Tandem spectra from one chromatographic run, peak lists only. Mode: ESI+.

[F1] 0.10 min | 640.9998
|mass/charge|INTENSITY|
|-----|-----|
|602.025|1.00|
|603.020|0.85|
|110.001|0.77|
|157.043|0.74|
|540.104|0.70|
|602.121|0.66|
|303.040|0.65|
|411.746|0.63|
|384.914|0.55|
|339.875|0.54|
|257.156|0.53|
|417.844|0.52|
|593.721|0.52|
|531.925|0.50|

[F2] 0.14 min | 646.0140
|mass/charge|INTENSITY|
|-----|-----|
|644.011|1.00|
|644.104|0.10|
|453.313|0.07|
|144.005|0.07|
|341.243|0.06|
|228.995|0.06|
|221.086|0.06|
|560.849|0.05|
|326.950|0.05|
|182.091|0.05|
|474.052|0.05|
|623.026|0.05|
|622.018|0.05|
|508.929|0.05|

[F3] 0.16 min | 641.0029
|mass/charge|INTENSITY|
|-----|-----|
|602.009|1.00|
|518.006|0.48|
|556.816|0.43|
|306.991|0.42|
|351.957|0.41|
|314.388|0.39|
|282.866|0.38|
|601.569|0.38|
|282.976|0.36|
|478.512|0.36|
|530.440|0.36|
|311.016|0.35|
|572.775|0.35|
|398.911|0.34|

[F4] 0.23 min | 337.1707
|mass/charge|INTENSITY|
|-----|-----|
|114.093|1.00|
|203.053|0.98|
|173.140|0.76|
|219.033|0.57|
|104.994|0.57|
|90.977|0.55|
|158.965|0.36|
|97.077|0.35|
|200.040|0.33|
|216.122|0.32|
|159.996|0.28|
|198.110|0.26|
|156.113|0.25|
|140.067|0.24|

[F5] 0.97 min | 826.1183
|mass/charge|INTENSITY|
|-----|-----|
|622.028|1.00|
|188.070|0.55|
|205.097|0.22|
|623.030|0.16|
|189.072|0.07|
|203.052|0.04|
|146.061|0.04|
|644.009|0.04|

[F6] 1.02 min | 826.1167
|mass/charge|INTENSITY|
|-----|-----|
|622.029|1.00|
|188.070|0.46|
|623.030|0.16|
|205.097|0.15|
|189.074|0.08|
|146.061|0.04|
|203.054|0.04|
|624.035|0.03|
|644.009|0.03|

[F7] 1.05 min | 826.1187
|mass/charge|INTENSITY|
|-----|-----|
|622.030|1.00|
|188.070|0.48|
|205.096|0.21|
|623.032|0.17|
|644.010|0.10|
|203.054|0.08|
|189.074|0.04|
|540.007|0.03|
|159.094|0.03|

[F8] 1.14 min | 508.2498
|mass/charge|INTENSITY|
|-----|-----|
|110.072|1.00|
|227.112|0.56|
|508.246|0.54|
|391.204|0.35|
|209.102|0.16|
|225.799|0.14|
|490.230|0.13|
|419.205|0.13|
|156.110|0.13|
|357.258|0.13|
|207.146|0.12|
|245.056|0.12|
|254.146|0.12|
|277.161|0.12|

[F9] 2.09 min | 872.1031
|mass/charge|INTENSITY|
|-----|-----|
|644.010|1.00|
|251.082|0.27|
|645.014|0.14|
|644.101|0.10|
|252.084|0.08|
|702.668|0.06|
|420.045|0.06|
|230.046|0.05|
|140.044|0.05|
|529.576|0.05|
|394.232|0.05|
|828.306|0.05|
|430.119|0.05|
|454.962|0.05|

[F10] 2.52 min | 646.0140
|mass/charge|INTENSITY|
|-----|-----|
|644.009|1.00|
|181.100|0.15|
|646.007|0.13|
|293.057|0.12|
|514.916|0.12|
|296.275|0.12|
|171.119|0.12|
|298.063|0.12|
|406.214|0.11|
|480.663|0.11|
|300.971|0.10|
|521.164|0.10|
|215.153|0.10|
|414.923|0.10|

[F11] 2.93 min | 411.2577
|mass/charge|INTENSITY|
|-----|-----|
|213.123|1.00|
|116.070|0.27|
|153.103|0.25|
|181.095|0.17|
|110.061|0.14|
|125.030|0.14|
|251.109|0.14|
|117.077|0.13|
|232.116|0.13|
|277.009|0.13|
|174.984|0.12|
|351.242|0.12|
|332.367|0.12|
|87.098|0.12|

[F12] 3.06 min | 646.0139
|mass/charge|INTENSITY|
|-----|-----|
|644.010|1.00|
|500.844|0.12|
|244.127|0.12|
|281.033|0.11|
|646.010|0.11|
|253.089|0.10|
|441.435|0.10|
|507.003|0.10|
|481.508|0.10|
|526.747|0.09|
|296.100|0.09|
|431.159|0.09|
|126.053|0.08|
|271.990|0.08|

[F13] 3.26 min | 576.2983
|mass/charge|INTENSITY|
|-----|-----|
|314.168|1.00|
|217.119|0.76|
|363.175|0.55|
|266.125|0.49|
|428.212|0.39|
|195.114|0.35|
|155.095|0.32|
|110.070|0.29|
|120.082|0.27|
|235.117|0.26|
|216.094|0.22|
|226.117|0.21|
|252.144|0.21|
|405.726|0.20|

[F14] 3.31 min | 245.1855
|mass/charge|INTENSITY|
|-----|-----|
|227.085|1.00|
|184.079|0.24|
|86.097|0.21|
|228.085|0.20|
|167.114|0.19|
|123.026|0.18|
|96.085|0.15|
|200.107|0.15|
|105.073|0.14|
|162.100|0.14|
|88.021|0.14|
|97.014|0.14|
|88.042|0.13|
|132.104|0.13|

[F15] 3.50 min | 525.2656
|mass/charge|INTENSITY|
|-----|-----|
|244.129|1.00|
|147.077|0.34|
|227.107|0.21|
|217.116|0.19|
|110.073|0.15|
|183.150|0.12|
|523.198|0.11|
|211.143|0.10|
|315.170|0.10|
|245.132|0.10|
|130.050|0.07|
|394.158|0.06|
|148.081|0.06|
|340.182|0.05|

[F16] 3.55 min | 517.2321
|mass/charge|INTENSITY|
|-----|-----|
|182.045|1.00|
|197.092|0.86|
|229.153|0.69|
|289.083|0.49|
|246.040|0.27|
|164.033|0.21|
|230.157|0.19|
|197.128|0.16|
|435.216|0.16|
|179.082|0.14|
|453.229|0.14|
|187.104|0.13|
|129.100|0.12|
|142.049|0.12|

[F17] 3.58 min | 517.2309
|mass/charge|INTENSITY|
|-----|-----|
|229.153|1.00|
|182.043|0.85|
|197.091|0.78|
|289.083|0.44|
|246.044|0.24|
|230.157|0.23|
|179.081|0.20|
|197.127|0.19|
|225.090|0.19|
|114.053|0.17|
|183.048|0.15|
|453.228|0.14|
|517.224|0.14|
|392.175|0.14|

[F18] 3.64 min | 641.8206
|mass/charge|INTENSITY|
|-----|-----|
|314.170|1.00|
|217.118|0.84|
|315.170|0.23|
|397.167|0.22|
|269.106|0.19|
|391.175|0.19|
|266.125|0.18|
|363.173|0.18|
|380.172|0.18|
|270.104|0.17|
|602.024|0.16|
|491.256|0.14|
|104.052|0.14|
|345.171|0.13|

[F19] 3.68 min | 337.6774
|mass/charge|INTENSITY|
|-----|-----|
|244.127|1.00|
|233.129|0.63|
|147.076|0.63|
|130.049|0.57|
|143.118|0.41|
|136.076|0.39|
|227.100|0.36|
|261.122|0.17|
|245.132|0.15|
|171.112|0.15|
|228.107|0.10|
|115.087|0.09|
|84.044|0.09|
|246.135|0.09|

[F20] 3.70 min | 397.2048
|mass/charge|INTENSITY|
|-----|-----|
|229.153|1.00|
|183.150|0.57|
|266.114|0.37|
|183.076|0.24|
|120.083|0.23|
|302.147|0.23|
|156.076|0.22|
|227.109|0.21|
|110.070|0.21|
|351.206|0.20|
|290.149|0.17|
|169.060|0.16|
|162.093|0.15|
|141.069|0.15|

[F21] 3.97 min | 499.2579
|mass/charge|INTENSITY|
|-----|-----|
|474.209|1.00|
|217.118|0.93|
|346.151|0.68|
|314.169|0.54|
|363.177|0.49|
|446.213|0.39|
|110.073|0.35|
|475.210|0.30|
|318.154|0.26|
|181.096|0.25|
|191.081|0.24|
|155.092|0.24|
|266.123|0.19|
|209.091|0.17|

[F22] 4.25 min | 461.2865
|mass/charge|INTENSITY|
|-----|-----|
|263.138|1.00|
|229.153|0.83|
|360.190|0.51|
|110.071|0.42|
|157.096|0.41|
|223.154|0.38|
|251.149|0.36|
|361.194|0.25|
|264.139|0.23|
|205.099|0.18|
|169.133|0.17|
|178.135|0.17|
|183.149|0.14|
|126.055|0.14|

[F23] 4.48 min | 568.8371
|mass/charge|INTENSITY|
|-----|-----|
|230.113|1.00|
|226.118|0.39|
|468.244|0.24|
|339.202|0.19|
|213.087|0.17|
|198.123|0.09|
|231.115|0.08|
|469.244|0.07|
|133.061|0.06|
|227.122|0.06|
|115.087|0.05|
|129.102|0.05|
|340.204|0.05|
|440.246|0.04|

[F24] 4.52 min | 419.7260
|mass/charge|INTENSITY|
|-----|-----|
|230.113|1.00|
|155.082|0.95|
|183.149|0.87|
|217.133|0.85|
|245.128|0.43|
|337.222|0.43|
|252.133|0.34|
|213.086|0.30|
|240.170|0.27|
|127.087|0.26|
|399.201|0.25|
|218.137|0.14|
|120.082|0.14|
|156.084|0.14|

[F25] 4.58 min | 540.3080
|mass/charge|INTENSITY|
|-----|-----|
|215.139|1.00|
|200.139|0.75|
|308.196|0.20|
|155.118|0.20|
|183.113|0.16|
|211.144|0.14|
|86.098|0.12|
|183.149|0.12|
|391.231|0.12|
|409.243|0.12|
|537.302|0.11|
|141.103|0.11|
|195.113|0.11|
|216.142|0.11|

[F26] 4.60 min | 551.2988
|mass/charge|INTENSITY|
|-----|-----|
|326.206|1.00|
|229.154|0.97|
|200.139|0.91|
|215.138|0.24|
|155.118|0.23|
|437.735|0.20|
|141.102|0.19|
|183.112|0.18|
|327.208|0.14|
|228.133|0.12|
|389.208|0.11|
|183.149|0.10|
|195.113|0.10|
|86.097|0.10|

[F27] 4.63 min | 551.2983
|mass/charge|INTENSITY|
|-----|-----|
|326.206|1.00|
|229.154|0.89|
|200.139|0.53|
|155.118|0.16|
|215.137|0.14|
|327.211|0.13|
|437.734|0.12|
|183.113|0.12|
|230.156|0.11|
|228.132|0.10|
|141.102|0.10|
|195.112|0.08|
|86.098|0.08|
|183.148|0.06|

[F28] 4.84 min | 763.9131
|mass/charge|INTENSITY|
|-----|-----|
|215.138|1.00|
|340.160|0.50|
|226.118|0.45|
|173.128|0.41|
|453.245|0.29|
|663.854|0.28|
|664.355|0.24|
|425.247|0.17|
|316.185|0.16|
|198.123|0.12|
|653.356|0.11|
|557.283|0.10|
|244.129|0.10|
|638.344|0.09|

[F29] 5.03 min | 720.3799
|mass/charge|INTENSITY|
|-----|-----|
|360.192|1.00|
|263.138|0.44|
|361.193|0.29|
|229.154|0.11|
|183.148|0.10|
|217.132|0.10|
|241.154|0.09|
|264.141|0.08|
|136.075|0.08|
|245.130|0.08|
|195.112|0.08|
|234.133|0.07|
|215.132|0.06|
|147.075|0.05|

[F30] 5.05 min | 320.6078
|mass/charge|INTENSITY|
|-----|-----|
|178.135|1.00|
|116.073|0.30|
|189.051|0.28|
|274.096|0.24|
|171.043|0.21|
|151.125|0.21|
|186.075|0.19|
|151.043|0.19|
|91.056|0.18|
|189.105|0.17|
|274.195|0.17|
|291.101|0.15|
|118.066|0.15|
|260.100|0.15|

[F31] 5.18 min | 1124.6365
|mass/charge|INTENSITY|
|-----|-----|
|926.499|1.00|
|1124.636|0.88|
|927.500|0.60|
|781.459|0.55|
|583.323|0.46|
|782.464|0.27|
|455.264|0.16|
|928.503|0.15|
|584.327|0.13|
|342.180|0.13|
|653.401|0.11|
|472.239|0.11|
|344.182|0.11|
|827.429|0.08|

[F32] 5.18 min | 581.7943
|mass/charge|INTENSITY|
|-----|-----|
|229.152|1.00|
|360.192|0.73|
|171.148|0.71|
|263.134|0.69|
|433.185|0.66|
|532.759|0.65|
|215.139|0.63|
|581.792|0.61|
|183.147|0.56|
|482.721|0.54|
|532.258|0.53|
|396.210|0.49|
|169.130|0.42|
|533.266|0.39|

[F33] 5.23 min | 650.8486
|mass/charge|INTENSITY|
|-----|-----|
|211.144|1.00|
|183.152|0.85|
|230.111|0.84|
|244.131|0.55|
|229.154|0.49|
|227.101|0.43|
|201.125|0.40|
|185.092|0.39|
|213.120|0.35|
|326.206|0.33|
|245.123|0.31|
|365.215|0.30|
|116.072|0.29|
|120.080|0.29|

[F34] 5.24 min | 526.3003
|mass/charge|INTENSITY|
|-----|-----|
|215.138|1.00|
|171.090|0.66|
|312.169|0.44|
|144.082|0.43|
|183.151|0.42|
|229.153|0.42|
|181.092|0.39|
|158.085|0.37|
|284.179|0.31|
|227.153|0.31|
|395.227|0.30|
|245.125|0.30|
|211.143|0.29|
|110.075|0.26|

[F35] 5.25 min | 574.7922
|mass/charge|INTENSITY|
|-----|-----|
|162.092|1.00|
|261.159|0.62|
|229.152|0.36|
|215.139|0.36|
|230.113|0.31|
|217.132|0.29|
|289.152|0.27|
|163.094|0.21|
|262.162|0.20|
|183.147|0.19|
|474.743|0.18|
|268.200|0.14|
|98.097|0.14|
|244.128|0.14|

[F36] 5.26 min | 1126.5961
|mass/charge|INTENSITY|
|-----|-----|
|594.322|1.00|
|926.497|0.63|
|365.217|0.40|
|1124.630|0.36|
|595.325|0.35|
|927.497|0.34|
|583.320|0.32|
|289.153|0.28|
|781.459|0.27|
|838.444|0.26|
|1126.603|0.25|
|609.338|0.19|
|337.221|0.17|
|386.203|0.17|

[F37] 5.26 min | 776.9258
|mass/charge|INTENSITY|
|-----|-----|
|245.112|1.00|
|583.324|0.29|
|230.111|0.20|
|455.264|0.17|
|246.115|0.14|
|296.195|0.14|
|584.325|0.13|
|707.406|0.11|
|342.181|0.11|
|197.128|0.10|
|725.418|0.10|
|215.138|0.09|
|496.310|0.09|
|331.157|0.09|

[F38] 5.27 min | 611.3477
|mass/charge|INTENSITY|
|-----|-----|
|245.113|1.00|
|296.195|0.35|
|197.128|0.30|
|342.181|0.25|
|455.264|0.20|
|169.133|0.19|
|246.115|0.19|
|583.321|0.18|
|217.134|0.15|
|120.081|0.15|
|395.265|0.13|
|492.315|0.13|
|584.321|0.11|
|227.101|0.11|

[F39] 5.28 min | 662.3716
|mass/charge|INTENSITY|
|-----|-----|
|245.112|1.00|
|397.244|0.24|
|298.174|0.20|
|583.323|0.20|
|496.314|0.20|
|197.128|0.19|
|199.108|0.13|
|455.263|0.13|
|355.159|0.12|
|342.181|0.12|
|246.117|0.11|
|555.327|0.09|
|101.071|0.09|
|584.325|0.09|

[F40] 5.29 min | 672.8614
|mass/charge|INTENSITY|
|-----|-----|
|245.113|1.00|
|296.194|0.63|
|298.176|0.55|
|199.107|0.48|
|397.243|0.40|
|197.130|0.33|
|229.152|0.33|
|496.316|0.26|
|120.081|0.26|
|369.248|0.24|
|341.183|0.22|
|455.265|0.21|
|425.211|0.21|
|473.272|0.21|

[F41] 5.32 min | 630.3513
|mass/charge|INTENSITY|
|-----|-----|
|229.154|1.00|
|271.167|0.57|
|253.156|0.42|
|243.170|0.33|
|199.140|0.29|
|230.155|0.29|
|360.193|0.25|
|272.168|0.25|
|223.141|0.24|
|126.052|0.23|
|455.262|0.22|
|386.205|0.22|
|116.072|0.21|
|169.136|0.21|

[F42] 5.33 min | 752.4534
|mass/charge|INTENSITY|
|-----|-----|
|311.196|1.00|
|424.279|0.96|
|230.113|0.51|
|283.201|0.40|
|523.347|0.32|
|312.199|0.22|
|425.281|0.22|
|231.116|0.13|
|154.159|0.12|
|284.206|0.10|
|524.347|0.10|
|213.088|0.09|
|329.180|0.08|
|495.353|0.05|

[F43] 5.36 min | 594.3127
|mass/charge|INTENSITY|
|-----|-----|
|245.113|1.00|
|342.180|0.32|
|583.321|0.26|
|455.264|0.23|
|120.081|0.15|
|427.269|0.14|
|584.325|0.13|
|246.117|0.09|
|217.133|0.09|
|114.091|0.08|
|213.159|0.08|
|314.185|0.08|
|472.291|0.08|
|195.113|0.07|

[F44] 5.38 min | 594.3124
|mass/charge|INTENSITY|
|-----|-----|
|245.114|1.00|
|342.180|0.41|
|120.081|0.38|
|583.321|0.32|
|455.264|0.30|
|343.182|0.17|
|217.132|0.15|
|195.113|0.14|
|427.268|0.14|
|584.322|0.13|
|246.115|0.12|
|472.290|0.11|
|456.267|0.11|
|314.184|0.11|

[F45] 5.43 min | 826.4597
|mass/charge|INTENSITY|
|-----|-----|
|344.181|1.00|
|227.103|0.39|
|296.196|0.36|
|583.322|0.34|
|230.112|0.29|
|199.108|0.25|
|725.414|0.24|
|331.160|0.21|
|229.116|0.20|
|197.128|0.19|
|608.334|0.18|
|345.183|0.18|
|382.232|0.17|
|244.129|0.16|

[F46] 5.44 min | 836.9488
|mass/charge|INTENSITY|
|-----|-----|
|230.113|1.00|
|245.112|0.53|
|344.182|0.52|
|227.100|0.42|
|199.106|0.38|
|169.133|0.37|
|331.160|0.37|
|395.261|0.35|
|296.196|0.34|
|583.325|0.30|
|119.082|0.30|
|197.130|0.28|
|725.415|0.26|
|195.074|0.25|

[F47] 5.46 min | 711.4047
|mass/charge|INTENSITY|
|-----|-----|
|344.181|1.00|
|227.102|0.90|
|199.108|0.62|
|583.321|0.62|
|496.312|0.47|
|397.243|0.41|
|229.118|0.35|
|342.179|0.33|
|298.174|0.31|
|455.262|0.29|
|228.107|0.20|
|345.185|0.19|
|245.127|0.18|
|584.326|0.18|

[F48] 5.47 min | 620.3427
|mass/charge|INTENSITY|
|-----|-----|
|540.004|1.00|
|477.988|0.35|
|558.017|0.29|
|393.970|0.23|
|475.993|0.21|
|230.113|0.18|
|415.971|0.18|
|455.986|0.16|
|413.977|0.14|
|331.953|0.11|
|351.958|0.10|
|541.007|0.10|
|239.174|0.09|
|289.943|0.07|

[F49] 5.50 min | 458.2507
|mass/charge|INTENSITY|
|-----|-----|
|261.158|1.00|
|162.092|0.94|
|217.132|0.58|
|229.154|0.44|
|289.153|0.37|
|245.127|0.27|
|262.162|0.18|
|98.098|0.15|
|163.094|0.11|
|127.087|0.11|
|155.081|0.11|
|286.175|0.10|
|399.201|0.10|
|190.124|0.09|

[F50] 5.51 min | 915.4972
|mass/charge|INTENSITY|
|-----|-----|
|383.227|1.00|
|289.154|0.40|
|229.154|0.31|
|627.349|0.31|
|384.230|0.25|
|261.159|0.24|
|386.207|0.16|
|286.176|0.14|
|217.133|0.14|
|915.496|0.11|
|628.349|0.11|
|245.128|0.10|
|399.201|0.08|
|533.272|0.07|

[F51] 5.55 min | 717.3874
|mass/charge|INTENSITY|
|-----|-----|
|245.113|1.00|
|583.322|0.46|
|409.207|0.38|
|169.135|0.27|
|342.178|0.26|
|381.212|0.24|
|508.277|0.24|
|197.130|0.23|
|246.117|0.22|
|410.209|0.21|
|584.324|0.19|
|292.129|0.18|
|120.080|0.18|
|310.139|0.16|

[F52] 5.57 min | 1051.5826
|mass/charge|INTENSITY|
|-----|-----|
|827.430|1.00|
|583.322|0.95|
|828.429|0.44|
|807.475|0.37|
|1051.583|0.35|
|584.325|0.32|
|455.264|0.30|
|245.113|0.23|
|342.181|0.16|
|225.159|0.16|
|808.478|0.15|
|829.432|0.14|
|373.171|0.13|
|456.268|0.10|

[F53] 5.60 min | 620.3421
|mass/charge|INTENSITY|
|-----|-----|
|540.005|1.00|
|477.988|0.46|
|558.016|0.43|
|230.113|0.28|
|455.986|0.28|
|475.991|0.28|
|393.969|0.23|
|351.959|0.17|
|413.977|0.16|
|239.174|0.15|
|415.972|0.13|
|541.007|0.13|
|211.178|0.13|
|331.952|0.12|

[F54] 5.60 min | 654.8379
|mass/charge|INTENSITY|
|-----|-----|
|213.159|1.00|
|475.243|0.83|
|198.113|0.81|
|474.741|0.81|
|583.320|0.72|
|455.264|0.62|
|245.115|0.52|
|475.749|0.51|
|217.131|0.48|
|344.182|0.44|
|241.153|0.44|
|114.095|0.40|
|246.129|0.40|
|279.165|0.39|

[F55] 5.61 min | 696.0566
|mass/charge|INTENSITY|
|-----|-----|
|245.114|1.00|
|200.138|0.69|
|583.319|0.45|
|455.265|0.31|
|227.101|0.26|
|342.178|0.25|
|217.135|0.25|
|120.079|0.23|
|296.190|0.19|
|292.160|0.17|
|638.351|0.17|
|360.187|0.16|
|594.322|0.16|
|155.123|0.16|

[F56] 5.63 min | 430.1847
|mass/charge|INTENSITY|
|-----|-----|
|394.191|1.00|
|430.187|0.46|
|345.670|0.30|
|199.120|0.26|
|385.685|0.24|
|211.142|0.21|
|272.131|0.19|
|395.192|0.19|
|310.147|0.17|
|394.696|0.17|
|319.154|0.16|
|416.686|0.15|
|154.159|0.15|
|346.171|0.15|

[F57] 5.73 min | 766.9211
|mass/charge|INTENSITY|
|-----|-----|
|409.206|1.00|
|583.320|0.73|
|508.277|0.57|
|169.133|0.49|
|310.138|0.47|
|455.266|0.46|
|381.210|0.42|
|344.182|0.42|
|584.328|0.32|
|197.127|0.28|
|229.116|0.26|
|227.102|0.25|
|342.180|0.24|
|245.123|0.22|

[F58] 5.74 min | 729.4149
|mass/charge|INTENSITY|
|-----|-----|
|200.139|1.00|
|344.182|0.98|
|455.263|0.71|
|227.102|0.65|
|199.106|0.56|
|472.287|0.52|
|583.323|0.52|
|228.135|0.51|
|126.055|0.46|
|229.118|0.39|
|620.335|0.39|
|342.181|0.37|
|229.159|0.35|
|644.003|0.34|

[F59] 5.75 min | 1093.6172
|mass/charge|INTENSITY|
|-----|-----|
|344.180|1.00|
|926.502|0.34|
|583.324|0.20|
|345.184|0.19|
|927.500|0.14|
|199.112|0.14|
|229.117|0.13|
|342.183|0.13|
|227.102|0.12|
|472.235|0.12|
|344.235|0.10|
|1032.604|0.10|
|455.258|0.09|
|584.326|0.08|

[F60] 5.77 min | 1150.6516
|mass/charge|INTENSITY|
|-----|-----|
|583.323|1.00|
|926.498|0.83|
|927.500|0.41|
|807.477|0.40|
|584.327|0.39|
|1150.650|0.34|
|455.265|0.33|
|808.482|0.21|
|225.158|0.18|
|344.180|0.16|
|472.239|0.15|
|456.270|0.13|
|928.500|0.13|
|342.179|0.11|

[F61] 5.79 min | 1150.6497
|mass/charge|INTENSITY|
|-----|-----|
|583.324|1.00|
|926.496|0.77|
|927.500|0.43|
|584.326|0.39|
|807.474|0.38|
|1150.647|0.30|
|455.263|0.28|
|808.478|0.16|
|344.180|0.16|
|472.237|0.15|
|342.181|0.15|
|928.501|0.15|
|225.159|0.14|
|322.211|0.13|

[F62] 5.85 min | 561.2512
|mass/charge|INTENSITY|
|-----|-----|
|204.138|1.00|
|303.206|0.92|
|229.154|0.44|
|140.143|0.27|
|304.209|0.20|
|561.247|0.19|
|205.142|0.19|
|331.199|0.14|
|121.066|0.13|
|525.758|0.12|
|441.215|0.11|
|475.724|0.11|
|430.189|0.09|
|525.262|0.09|

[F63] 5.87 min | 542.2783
|mass/charge|INTENSITY|
|-----|-----|
|138.128|1.00|
|285.196|0.90|
|188.143|0.43|
|229.155|0.35|
|286.199|0.20|
|444.281|0.18|
|313.192|0.17|
|139.131|0.17|
|166.125|0.14|
|213.085|0.13|
|136.074|0.12|
|183.148|0.12|
|312.151|0.12|
|154.157|0.08|

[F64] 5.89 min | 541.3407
|mass/charge|INTENSITY|
|-----|-----|
|138.128|1.00|
|285.195|0.62|
|283.201|0.37|
|154.159|0.36|
|229.153|0.36|
|541.338|0.33|
|311.196|0.28|
|286.200|0.26|
|188.142|0.23|
|444.285|0.18|
|170.118|0.16|
|284.201|0.15|
|313.191|0.12|
|445.284|0.11|

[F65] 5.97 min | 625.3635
|mass/charge|INTENSITY|
|-----|-----|
|622.029|1.00|
|623.030|0.30|
|540.005|0.13|
|477.988|0.07|
|558.015|0.05|
|393.969|0.04|
|541.008|0.03|
|413.972|0.03|
|475.993|0.03|

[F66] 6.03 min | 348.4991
|mass/charge|INTENSITY|
|-----|-----|
|346.179|1.00|
|232.112|0.69|
|233.116|0.55|
|234.120|0.21|
|126.095|0.12|
|304.322|0.11|
|157.178|0.10|
|84.084|0.10|
|138.096|0.10|
|269.106|0.10|
|272.167|0.10|
|115.055|0.09|
|147.818|0.09|
|262.150|0.09|

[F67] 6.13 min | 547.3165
|mass/charge|INTENSITY|
|-----|-----|
|245.113|1.00|
|342.182|0.78|
|239.210|0.60|
|120.081|0.59|
|140.143|0.56|
|217.133|0.35|
|267.207|0.34|
|343.184|0.29|
|167.118|0.27|
|364.256|0.27|
|355.154|0.26|
|427.270|0.24|
|455.267|0.23|
|428.271|0.22|

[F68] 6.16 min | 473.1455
|mass/charge|INTENSITY|
|-----|-----|
|473.144|1.00|
|409.175|0.46|
|417.082|0.45|
|175.016|0.21|
|205.022|0.19|
|410.172|0.17|
|286.114|0.15|
|100.081|0.13|
|233.171|0.12|
|418.078|0.11|
|371.860|0.10|
|250.177|0.10|
|255.917|0.10|
|140.087|0.10|

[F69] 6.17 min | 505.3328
|mass/charge|INTENSITY|
|-----|-----|
|505.333|1.00|
|236.929|0.13|
|425.088|0.13|
|265.233|0.12|
|387.027|0.12|
|104.064|0.12|
|110.072|0.11|
|502.791|0.11|
|155.089|0.10|
|239.180|0.10|
|141.147|0.10|
|204.252|0.10|
|263.187|0.10|
|378.169|0.10|

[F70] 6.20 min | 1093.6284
|mass/charge|INTENSITY|
|-----|-----|
|827.429|1.00|
|583.322|0.81|
|828.431|0.53|
|1093.628|0.50|
|455.262|0.40|
|849.524|0.39|
|584.323|0.38|
|850.522|0.19|
|267.206|0.17|
|342.180|0.14|
|373.172|0.12|
|239.211|0.11|
|829.437|0.11|
|427.268|0.10|

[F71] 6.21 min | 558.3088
|mass/charge|INTENSITY|
|-----|-----|
|140.143|1.00|
|239.211|0.55|
|141.148|0.19|
|425.200|0.16|
|240.216|0.12|
|480.249|0.11|
|552.248|0.11|
|199.111|0.10|
|486.267|0.09|
|158.872|0.08|
|449.255|0.08|
|267.211|0.08|
|373.141|0.08|
|397.222|0.08|

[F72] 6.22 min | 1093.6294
|mass/charge|INTENSITY|
|-----|-----|
|827.430|1.00|
|583.322|0.76|
|828.430|0.47|
|1093.629|0.29|
|849.516|0.28|
|267.206|0.27|
|584.326|0.23|
|342.177|0.22|
|455.265|0.20|
|850.527|0.19|
|472.293|0.16|
|730.373|0.12|
|239.212|0.11|
|456.266|0.10|

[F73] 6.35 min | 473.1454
|mass/charge|INTENSITY|
|-----|-----|
|409.173|1.00|
|473.144|0.82|
|410.176|0.28|
|411.177|0.05|
|181.026|0.05|
|145.016|0.04|
|225.193|0.04|
|321.894|0.04|
|207.195|0.04|
|179.129|0.03|
|328.742|0.03|
|176.832|0.03|
|182.089|0.03|
|309.137|0.03|

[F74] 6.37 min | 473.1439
|mass/charge|INTENSITY|
|-----|-----|
|409.173|1.00|
|473.145|0.85|
|471.129|0.24|
|410.181|0.23|
|427.177|0.13|
|411.177|0.10|
|336.025|0.07|
|153.112|0.06|
|314.892|0.06|
|319.225|0.06|
|133.066|0.06|
|226.083|0.06|
|309.120|0.06|
|317.189|0.06|

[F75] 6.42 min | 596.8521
|mass/charge|INTENSITY|
|-----|-----|
|342.177|1.00|
|583.322|0.77|
|455.264|0.65|
|344.179|0.65|
|140.144|0.62|
|199.108|0.62|
|267.206|0.55|
|227.102|0.53|
|239.211|0.51|
|229.119|0.46|
|120.081|0.39|
|427.268|0.34|
|195.113|0.33|
|217.133|0.30|

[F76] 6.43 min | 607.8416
|mass/charge|INTENSITY|
|-----|-----|
|239.211|1.00|
|140.144|0.80|
|199.105|0.61|
|267.203|0.42|
|195.115|0.30|
|245.127|0.27|
|344.171|0.27|
|475.235|0.27|
|154.162|0.24|
|214.139|0.20|
|605.741|0.20|
|164.109|0.20|
|227.099|0.19|
|242.145|0.18|

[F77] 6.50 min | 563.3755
|mass/charge|INTENSITY|
|-----|-----|
|563.375|1.00|
|245.127|0.05|
|155.089|0.05|
|468.858|0.04|
|537.170|0.04|
|87.045|0.04|
|301.160|0.04|
|118.090|0.04|
|144.105|0.04|
|151.077|0.04|
|229.115|0.04|
|124.941|0.04|
|287.219|0.04|
|110.074|0.04|

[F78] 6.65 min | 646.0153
|mass/charge|INTENSITY|
|-----|-----|
|644.010|1.00|
|646.020|0.22|
|80.951|0.15|
|317.944|0.14|
|350.248|0.13|
|268.291|0.13|
|253.240|0.12|
|268.190|0.12|
|582.983|0.12|
|219.175|0.12|
|351.220|0.12|
|599.451|0.12|
|169.130|0.12|
|203.012|0.11|

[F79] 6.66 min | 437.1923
|mass/charge|INTENSITY|
|-----|-----|
|437.191|1.00|
|180.161|0.23|
|303.122|0.12|
|295.239|0.09|
|203.044|0.07|
|176.032|0.07|
|382.869|0.07|
|344.966|0.07|
|172.949|0.06|
|109.101|0.06|
|95.065|0.06|
|151.121|0.06|
|185.964|0.06|
|238.931|0.06|

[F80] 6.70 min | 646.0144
|mass/charge|INTENSITY|
|-----|-----|
|644.012|1.00|
|344.178|0.29|
|456.267|0.19|
|583.309|0.16|
|249.010|0.16|
|486.268|0.16|
|393.865|0.15|
|329.117|0.14|
|222.991|0.14|
|342.182|0.14|
|357.003|0.13|
|469.786|0.13|
|433.213|0.13|
|215.124|0.13|

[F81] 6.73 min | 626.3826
|mass/charge|INTENSITY|
|-----|-----|
|623.031|1.00|
|624.034|0.58|
|394.976|0.15|
|541.008|0.12|
|622.020|0.11|
|542.007|0.10|
|477.984|0.08|
|478.989|0.07|
|540.005|0.07|
|140.143|0.06|
|263.138|0.06|
|559.018|0.06|
|477.003|0.06|
|288.923|0.05|

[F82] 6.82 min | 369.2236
|mass/charge|INTENSITY|
|-----|-----|
|369.222|1.00|
|159.002|0.08|
|142.025|0.07|
|298.984|0.07|
|152.991|0.07|
|253.050|0.07|
|263.116|0.07|
|312.929|0.06|
|174.135|0.06|
|265.943|0.06|
|177.065|0.06|
|272.321|0.06|
|249.075|0.06|
|99.996|0.06|

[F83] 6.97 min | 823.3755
|mass/charge|INTENSITY|
|-----|-----|
|437.192|1.00|
|438.195|0.28|
|439.193|0.11|
|409.173|0.07|
|439.227|0.05|
|303.116|0.05|
|763.037|0.04|
|433.805|0.04|
|437.144|0.04|
|332.060|0.04|
|198.859|0.04|
|340.979|0.04|
|664.635|0.04|
|300.985|0.03|

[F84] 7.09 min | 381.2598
|mass/charge|INTENSITY|
|-----|-----|
|381.259|1.00|
|171.062|0.66|
|173.077|0.10|
|78.078|0.08|
|166.011|0.08|
|233.894|0.06|
|379.318|0.06|
|361.189|0.06|
|349.088|0.06|
|105.034|0.06|
|285.998|0.06|
|311.252|0.06|
|341.238|0.06|
|306.185|0.06|

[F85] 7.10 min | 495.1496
|mass/charge|INTENSITY|
|-----|-----|
|437.193|1.00|
|438.199|0.30|
|303.116|0.13|
|195.041|0.08|
|218.943|0.07|
|194.998|0.07|
|409.145|0.06|
|292.258|0.06|
|319.267|0.06|
|439.199|0.06|
|489.173|0.06|
|212.166|0.05|
|233.086|0.05|
|156.073|0.05|

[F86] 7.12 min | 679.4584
|mass/charge|INTENSITY|
|-----|-----|
|679.458|1.00|
|437.192|0.33|
|439.198|0.08|
|282.221|0.08|
|193.049|0.07|
|352.010|0.06|
|174.133|0.06|
|360.897|0.06|
|522.014|0.06|
|622.026|0.06|
|216.941|0.06|
|512.123|0.06|
|301.205|0.06|
|244.995|0.06|

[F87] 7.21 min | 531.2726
|mass/charge|INTENSITY|
|-----|-----|
|119.086|1.00|
|133.065|0.27|
|120.089|0.17|
|263.129|0.11|
|217.051|0.11|
|443.346|0.11|
|437.192|0.10|
|334.378|0.10|
|225.032|0.10|
|84.960|0.09|
|127.086|0.09|
|132.986|0.09|
|145.105|0.09|
|66.097|0.09|

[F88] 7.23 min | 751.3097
|mass/charge|INTENSITY|
|-----|-----|
|437.192|1.00|
|337.104|0.57|
|438.197|0.28|
|133.978|0.12|
|338.105|0.12|
|439.191|0.12|
|660.352|0.10|
|516.745|0.09|
|319.125|0.09|
|438.138|0.09|
|129.051|0.09|
|458.207|0.09|
|523.759|0.08|
|211.136|0.08|

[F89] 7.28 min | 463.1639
|mass/charge|INTENSITY|
|-----|-----|
|407.101|1.00|
|351.038|0.85|
|165.032|0.22|
|408.106|0.19|
|275.006|0.19|
|83.051|0.17|
|177.031|0.15|
|227.049|0.13|
|352.043|0.12|
|147.117|0.11|
|113.003|0.09|
|239.044|0.08|
|141.069|0.08|
|159.078|0.07|

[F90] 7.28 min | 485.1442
|mass/charge|INTENSITY|
|-----|-----|
|485.146|1.00|
|294.915|0.13|
|107.087|0.13|
|409.106|0.12|
|294.256|0.12|
|164.043|0.11|
|352.040|0.11|
|226.179|0.10|
|280.128|0.10|
|384.185|0.10|
|369.162|0.10|
|259.191|0.10|
|312.892|0.10|
|483.264|0.10|

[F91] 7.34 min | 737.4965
|mass/charge|INTENSITY|
|-----|-----|
|737.500|1.00|
|437.188|0.14|
|117.090|0.09|
|438.193|0.08|
|298.143|0.07|
|359.211|0.07|
|655.009|0.07|
|223.024|0.06|
|567.336|0.06|
|143.000|0.06|
|288.913|0.06|
|453.161|0.06|
|575.028|0.06|
|162.126|0.06|

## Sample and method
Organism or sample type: Staphylococcus aureus
MS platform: maxis
Preparation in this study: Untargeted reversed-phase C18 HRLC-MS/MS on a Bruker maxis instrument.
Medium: RPMI
Dataset: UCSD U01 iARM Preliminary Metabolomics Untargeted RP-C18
